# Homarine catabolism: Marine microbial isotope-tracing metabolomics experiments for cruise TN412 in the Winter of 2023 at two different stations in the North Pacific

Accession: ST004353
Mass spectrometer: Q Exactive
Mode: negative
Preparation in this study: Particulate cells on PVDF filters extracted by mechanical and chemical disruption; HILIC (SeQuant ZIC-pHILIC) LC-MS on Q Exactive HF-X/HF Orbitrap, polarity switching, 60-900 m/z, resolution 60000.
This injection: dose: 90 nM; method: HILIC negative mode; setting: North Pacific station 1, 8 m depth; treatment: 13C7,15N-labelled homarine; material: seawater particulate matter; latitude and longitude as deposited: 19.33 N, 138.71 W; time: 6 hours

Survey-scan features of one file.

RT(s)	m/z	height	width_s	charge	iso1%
1284	110.035	9.3e4	8	-	-
1284	125.035	8.2e4	7	-	-
1284	108.019	8.0e4	9	-	-
1284	133.051	7.6e4	10	-	-
1284	157.051	7.1e4	7	-	-
1284	171.067	6.6e4	13	-	-
1284	147.067	6.1e4	9	-	-
1284	162.066	5.7e4	20	-	-
1284	137.035	4.8e4	8	-	-
1284	189.078	4.6e4	17	-	-
1284	169.097	4.2e4	6	-	-
1285	78.918	4.8e4	11	-	-
1286	116.927	2.9e5	21	-	-
1286	214.080	1.5e5	95	-	-
1286	86.024	1.1e5	13	-	-
1286	97.040	6.4e4	8	-	-
1286	113.034	4.8e4	9	-	-
1286	221.943	4.2e4	38	-	-
1286	68.013	2.7e5	7	-	-
1286	92.024	1.7e5	7	-	-
1286	81.045	1.3e5	8	-	-
1286	82.029	1.3e5	17	-	-
1286	95.024	9.3e4	16	-	-
1286	66.008	8.2e4	4	-	-
1286	61.027	6.4e4	6	-	-
1286	99.019	5.0e4	54	-	-
1286	149.046	4.4e4	7	-	-
1287	141.000	8.7e4	40	-	-
1287	254.425	4.2e4	5	-	-
1288	61.017	2.5e5	5	-	-
1288	90.009	7.4e4	30	-	-
1289	212.132	4.9e4	109	-	-
1291	61.027	6.5e4	12	-	-
1292	208.949	4.2e4	60	-	-
1294	119.024	5.0e4	13	-	-
1295	61.017	2.1e5	5	-	-
1296	254.924	5.0e4	23	-	-
1296	174.974	4.2e4	100	-	-
1296	148.112	4.1e4	58	-	-
1297	61.017	1.7e5	5	-	-
1298	253.924	4.9e4	28	-	-
1300	102.055	4.3e4	16	-	-
1301	208.949	4.5e4	9	-	-
1302	107.035	3.7e5	17	-	-
1302	91.029	3.2e5	17	-	-
1302	68.013	2.8e5	4	-	-
1302	65.013	2.5e5	6	-	-
1302	82.029	1.6e5	5	-	-
1302	122.035	1.4e5	26	-	-
1302	120.056	1.2e5	9	-	-
1302	311.897	8.8e4	8	-	-
1302	125.035	8.7e4	4	-	-
1302	118.040	8.6e4	28	-	-
1302	150.066	8.2e4	16	-	-
1302	121.040	8.0e4	9	-	-
1302	175.062	7.2e4	8	-	-
1302	159.067	7.0e4	5	-	-
1302	186.078	6.3e4	4	-	-
1302	149.046	6.0e4	11	-	-
1302	116.024	5.7e4	10	-	-
1302	108.019	5.4e4	13	-	-
1302	111.019	5.4e4	4	-	-
1302	161.046	5.4e4	14	-	-
1302	138.066	5.3e4	18	-	-
1302	177.078	4.7e4	10	-	-
1302	96.008	4.6e4	15	-	-
1302	146.035	4.5e4	24	-	-
1305	242.933	4.4e4	17	-	-
1311	254.425	5.5e4	20	-	-
1318	311.398	4.9e4	40	-	-
1320	158.963	4.6e4	31	-	-
1321	94.992	3.4e5	115	-	-
1322	116.927	3.1e5	46	-	-
1328	82.029	9.6e4	16	-	-
1328	99.019	4.2e4	10	-	-
1328	61.002	9.8e4	5	-	-
1328	249.970	4.4e4	7	-	-
1331	68.013	1.6e5	5	-	-
1331	163.062	6.1e4	9	-	-
1331	124.050	4.3e4	21	-	-
1332	107.035	1.7e5	5	-	-
1332	148.051	6.3e4	6	-	-
1332	312.397	5.8e4	15	-	-
1332	120.056	4.5e4	20	-	-
1338	61.036	6.8e4	44	-	-
1338	146.024	4.2e4	34	-	-
1339	61.017	5.8e4	8	-	-
1341	61.001	3.0e5	6	-	-
1341	157.011	4.8e4	174	-	-
1345	61.017	2.0e5	6	-	-
1345	107.035	1.1e5	5	-	-
1345	220.944	6.7e4	21	-	-
1348	214.080	1.5e5	32	-	-
1348	171.138	4.6e4	34	-	-
1350	101.060	1.5e5	25	-	-
1353	61.004	4.3e4	12	-	-
1354	141.000	9.9e4	27	-	-
1354	61.027	6.3e4	25	-	-
1355	90.970	4.8e5	4	-	-
1355	68.013	1.8e5	6	-	-
1355	82.029	9.5e4	10	-	-
1355	123.055	7.1e4	14	-	-
1355	111.019	6.3e4	3	-	-
1355	97.040	5.1e4	14	-	-
1355	124.050	4.8e4	7	-	-
1355	254.425	4.3e4	33	-	-
1357	90.009	4.3e4	7	-	-
1359	253.925	5.3e4	15	-	-
1359	118.040	4.2e4	13	-	-
1360	61.027	5.8e4	22	-	-
1361	310.898	5.2e4	42	-	-
1362	208.949	5.9e4	28	-	-
1364	137.940	2.2e5	73	-	-
1366	76.990	4.0e5	167	-	-
1368	206.952	1.1e5	126	-	-
1369	61.001	3.4e5	34	-	-
1369	61.017	2.3e5	11	-	-
1369	221.943	4.2e4	14	-	-
1370	214.081	1.5e5	56	-	-
1370	193.973	5.3e4	42	-	-
1371	221.445	4.2e4	25	-	-
1373	256.424	4.4e4	9	-	-
1374	146.054	6.8e4	20	-	-
1374	155.035	4.7e4	13	-	-
1375	135.982	4.2e4	66	-	-
1375	102.055	4.2e4	6	-	-
1377	76.990	4.8e5	7	-	-
1377	96.959	1.1e5	9	-	-
1377	109.941	9.3e4	13	-	-
1377	229.084	5.7e4	13	-	-
1378	117.019	9.4e4	7	-	-
1379	156.908	4.5e4	26	-	-
1379	226.073	4.2e4	12	-	-
1380	86.024	4.4e5	9	-	-
1380	97.040	3.5e5	8	-	-
1380	108.056	1.5e5	13	-	-
1380	190.073	1.4e5	8	-	-
1380	134.071	1.4e5	12	-	-
1380	160.062	9.4e4	10	-	-
1380	142.040	8.0e4	20	-	-
1380	143.035	6.6e4	55	-	-
1380	206.068	4.7e4	12	-	-
1380	148.062	4.5e4	12	-	-
1381	121.051	4.8e5	58	-	-
1381	131.035	4.4e5	54	1	9
1381	130.040	4.3e5	67	-	-
1381	116.024	2.5e5	13	-	-
1381	171.067	2.3e5	27	-	-
1381	174.067	1.2e5	12	-	-
1381	173.083	9.8e4	26	-	-
1381	156.056	7.9e4	8	-	-
1381	94.040	7.5e4	9	-	-
1381	117.091	5.7e4	10	-	-
1381	185.083	5.4e4	19	-	-
1381	95.060	5.3e4	11	-	-
1381	164.065	4.8e4	23	-	-
1381	96.027	4.7e4	5	-	-
1381	167.045	4.6e4	9	-	-
1381	226.926	4.4e4	32	-	-
1381	164.057	4.2e4	6	-	-
1382	76.990	4.8e5	5	-	-
1382	133.051	3.5e5	53	-	-
1382	159.067	3.2e5	58	-	-
1382	119.024	3.0e5	29	-	-
1382	157.051	2.9e5	49	-	-
1382	177.078	2.0e5	16	-	-
1382	144.056	1.5e5	43	-	-
1382	186.078	1.5e5	13	-	-
1382	146.071	1.4e5	39	-	-
1382	216.089	1.2e5	13	-	-
1382	200.057	8.4e4	51	-	-
1382	192.077	8.1e4	6	-	-
1382	61.027	7.2e4	26	-	-
1382	176.082	6.4e4	19	-	-
1382	170.046	6.3e4	6	-	-
1382	118.004	5.9e4	53	-	-
1382	220.084	5.5e4	13	-	-
1382	96.044	5.2e4	16	-	-
1382	141.066	4.7e4	11	-	-
1382	215.057	4.4e4	9	-	-
1382	221.068	4.2e4	6	-	-
1382	158.072	4.2e4	15	-	-
1382	147.067	2.3e5	49	-	-
1382	202.073	1.6e5	49	-	-
1382	117.020	1.3e5	5	-	-
1382	100.003	9.8e4	15	-	-
1382	198.078	9.1e4	26	-	-
1382	184.062	7.7e4	13	-	-
1382	158.046	6.7e4	12	-	-
1382	244.084	5.5e4	9	-	-
1382	66.017	4.7e4	14	-	-
1382	124.039	4.5e4	9	-	-
1382	146.046	4.1e4	11	-	-
1383	183.067	5.5e4	47	-	-
1383	230.105	5.2e4	14	-	-
1383	255.100	5.0e4	11	-	-
1383	135.982	5.0e4	4	-	-
1383	121.059	4.8e4	7	-	-
1383	99.055	4.6e4	11	-	-
1383	241.084	4.5e4	6	-	-
1385	180.958	8.0e4	9	-	-
1388	139.062	4.6e4	18	-	-
1389	61.001	3.5e5	14	-	-
1390	310.898	6.3e4	27	-	-
1391	61.017	1.4e5	11	-	-
1392	117.020	1.2e5	11	-	-
1394	148.961	1.6e5	126	-	-
1394	226.073	6.4e4	23	-	-
1394	155.035	5.1e4	14	-	-
1394	229.084	4.9e4	5	-	-
1396	61.987	4.6e5	7	-	-
1396	75.993	4.4e5	523	-	-
1396	61.027	7.2e4	13	-	-
1396	102.988	4.2e4	24	-	-
1399	157.011	4.6e4	11	-	-
1400	61.027	7.8e4	38	-	-
1400	311.398	4.5e4	13	-	-
1401	133.984	2.5e5	443	-	-
1401	115.014	9.9e4	19	-	-
1401	106.016	5.0e4	9	-	-
1401	90.972	4.9e4	6	-	-
1402	90.009	4.8e5	49	-	-
1403	117.020	1.1e5	6	-	-
1404	144.019	5.3e4	33	-	-
1404	174.041	4.6e4	26	-	-
1404	215.057	4.3e4	9	-	-
1405	137.046	1.6e5	31	-	-
1405	190.062	1.0e5	21	-	-
1405	93.045	7.7e4	68	-	-
1405	119.035	7.5e4	14	-	-
1405	84.044	5.9e4	38	-	-
1405	153.041	5.2e4	16	-	-
1405	93.020	4.8e4	16	-	-
1406	67.029	2.8e5	74	-	-
1406	96.969	1.5e5	60	-	-
1406	172.062	1.3e5	32	-	-
1406	188.057	1.1e5	34	-	-
1406	172.051	9.2e4	12	-	-
1406	228.089	8.5e4	36	-	-
1406	96.032	6.6e4	12	-	-
1406	148.014	4.5e4	24	-	-
1407	64.005	5.9e4	7	-	-
1407	203.093	5.7e4	35	-	-
1407	126.066	4.4e4	17	-	-
1407	233.068	4.3e4	10	-	-
1407	164.057	6.1e4	31	-	-
1407	195.052	5.3e4	54	-	-
1407	151.039	5.0e4	6	-	-
1408	93.033	2.1e5	53	-	-
1408	146.046	5.5e4	14	-	-
1408	255.923	4.6e4	17	-	-
1409	82.040	4.0e5	46	-	-
1409	120.019	3.2e5	84	-	-
1409	162.066	3.1e5	81	-	-
1409	138.066	2.6e5	89	-	-
1409	89.013	2.1e5	44	-	-
1409	135.055	1.7e5	64	-	-
1409	96.056	1.4e5	33	-	-
1409	165.077	8.0e4	20	-	-
1409	164.082	7.7e4	24	-	-
1409	140.034	6.5e4	14	-	-
1409	176.082	6.2e4	32	-	-
1409	96.044	6.1e4	35	-	-
1409	153.066	5.8e4	50	-	-
1409	165.066	5.8e4	8	-	-
1409	83.000	5.2e4	18	-	-
1409	229.084	5.1e4	21	-	-
1409	68.024	4.9e4	6	-	-
1409	118.029	4.7e4	7	-	-
1409	312.897	4.7e4	7	-	-
1409	241.084	4.5e4	15	-	-
1410	123.055	4.2e5	105	-	-
1410	133.040	3.3e5	39	-	-
1410	189.078	2.7e5	23	-	-
1410	135.030	2.4e5	14	-	-
1410	147.030	1.2e5	69	-	-
1410	232.084	1.0e5	8	-	-
1410	109.003	9.2e4	56	-	-
1410	147.055	8.9e4	8	-	-
1410	181.072	8.9e4	46	-	-
1410	218.068	8.8e4	12	-	-
1410	117.045	8.5e4	19	-	-
1410	191.093	7.8e4	35	-	-
1410	207.088	7.8e4	55	-	-
1410	119.060	7.6e4	19	-	-
1410	162.078	7.0e4	59	-	-
1410	169.061	6.8e4	20	-	-
1410	164.065	5.9e4	39	-	-
1410	188.046	5.8e4	22	-	-
1410	122.071	5.4e4	40	-	-
1410	244.084	5.0e4	23	-	-
1410	77.013	4.3e4	21	-	-
1411	199.062	6.5e4	74	-	-
1411	125.071	5.8e4	20	-	-
1411	117.928	5.7e4	30	-	-
1411	146.054	5.2e4	47	-	-
1412	116.927	4.3e5	38	-	-
1412	148.961	1.8e5	36	-	-
1412	214.081	1.4e5	42	-	-
1412	185.046	7.7e4	9	-	-
1412	166.025	7.4e4	8	-	-
1412	161.082	7.2e4	16	-	-
1412	178.073	6.8e4	11	-	-
1412	99.008	6.5e4	15	-	-
1412	198.052	5.6e4	5	-	-
1412	99.027	5.4e4	37	-	-
1412	145.040	5.1e4	15	-	-
1412	196.072	5.0e4	29	-	-
1412	235.083	4.6e4	20	-	-
1412	142.061	4.6e4	36	-	-
1412	70.029	4.1e4	11	-	-
1413	107.037	5.0e4	11	-	-
1413	311.897	4.5e4	10	-	-
1414	204.089	7.6e4	55	-	-
1414	255.233	7.3e4	20	-	-
1414	206.068	5.6e4	32	-	-
1415	157.123	4.1e5	4	-	-
1415	226.926	4.4e4	15	-	-
1415	196.062	4.2e4	15	-	-
1416	220.944	5.3e4	11	-	-
1416	61.004	4.7e4	12	-	-
1416	193.973	4.6e4	12	-	-
1417	76.969	6.1e4	38	-	-
1417	103.039	4.1e4	7	-	-
1418	84.019	3.1e5	44	-	-
1418	124.039	8.3e4	38	-	-
1418	206.057	5.3e4	21	-	-
1418	122.043	4.9e4	13	-	-
1418	84.021	4.8e4	9	-	-
1419	117.019	1.1e5	7	-	-
1419	78.918	6.9e4	52	-	-
1419	192.077	5.9e4	42	-	-
1420	185.083	4.6e4	9	-	-
1420	80.013	4.5e4	37	-	-
1421	135.030	1.6e5	8	-	-
1421	152.983	6.7e4	68	-	-
1421	142.025	4.2e4	9	-	-
1422	75.008	4.4e5	48	-	-
1422	61.988	6.2e4	24	-	-
1422	230.068	4.1e4	6	-	-
1423	61.987	4.7e5	5	-	-
1423	61.001	3.3e5	11	-	-
1423	248.966	5.5e4	34	-	-
1424	167.057	9.8e4	32	-	-
1424	207.052	6.6e4	36	-	-
1424	102.988	5.6e4	20	-	-
1424	151.039	4.5e4	21	-	-
1425	106.016	7.4e4	19	-	-
1430	220.945	5.8e4	9	-	-
1430	117.091	4.7e4	23	-	-
1431	61.004	6.4e4	5	-	-
1431	174.974	5.2e4	20	-	-
1432	87.044	2.3e5	42	-	-
1433	113.034	4.3e5	8	-	-
1433	61.017	8.7e4	6	-	-
1433	110.037	4.7e4	6	-	-
1434	112.003	1.2e5	17	-	-
1434	153.041	4.9e4	20	-	-
1434	83.993	4.7e4	31	-	-
1436	322.918	4.6e4	10	-	-
1436	61.002	1.9e5	7	-	-
1437	172.976	1.4e5	32	-	-
1437	248.922	1.4e5	4	-	-
1437	238.949	1.1e5	18	-	-
1437	268.919	6.2e4	6	-	-
1437	151.014	4.2e4	30	-	-
1438	122.966	1.4e5	6	-	-
1438	164.057	5.1e4	8	-	-
1440	198.956	6.3e4	28	-	-
1440	301.905	6.1e4	7	-	-
1442	127.050	2.9e5	76	-	-
1442	101.034	1.9e5	52	-	-
1442	155.045	1.8e5	59	-	-
1442	180.077	1.0e5	57	-	-
1442	112.014	6.6e4	53	-	-
1442	235.083	6.4e4	15	-	-
1442	128.046	6.0e4	37	-	-
1442	191.093	5.8e4	17	-	-
1442	244.084	5.7e4	7	-	-
1442	103.003	5.2e4	23	-	-
1442	130.014	5.1e4	16	-	-
1442	142.025	4.8e4	11	-	-
1443	123.019	3.7e5	46	-	-
1443	304.921	5.5e4	9	-	-
1443	151.039	5.1e4	9	-	-
1443	138.038	4.9e4	10	-	-
1443	185.083	4.1e4	5	-	-
1444	354.887	6.8e4	5	-	-
1444	169.061	5.4e4	17	-	-
1444	61.988	5.0e4	8	-	-
1445	292.906	1.0e5	13	-	-
1445	140.034	5.7e4	27	-	-
1445	226.926	5.0e4	15	-	-
1445	148.014	4.9e4	15	-	-
1446	129.055	6.9e4	20	-	-
1446	122.043	5.8e4	24	-	-
1447	398.870	8.0e4	6	-	-
1447	431.856	7.3e4	8	-	-
1447	162.078	6.0e4	11	-	-
1447	114.019	4.6e5	44	-	-
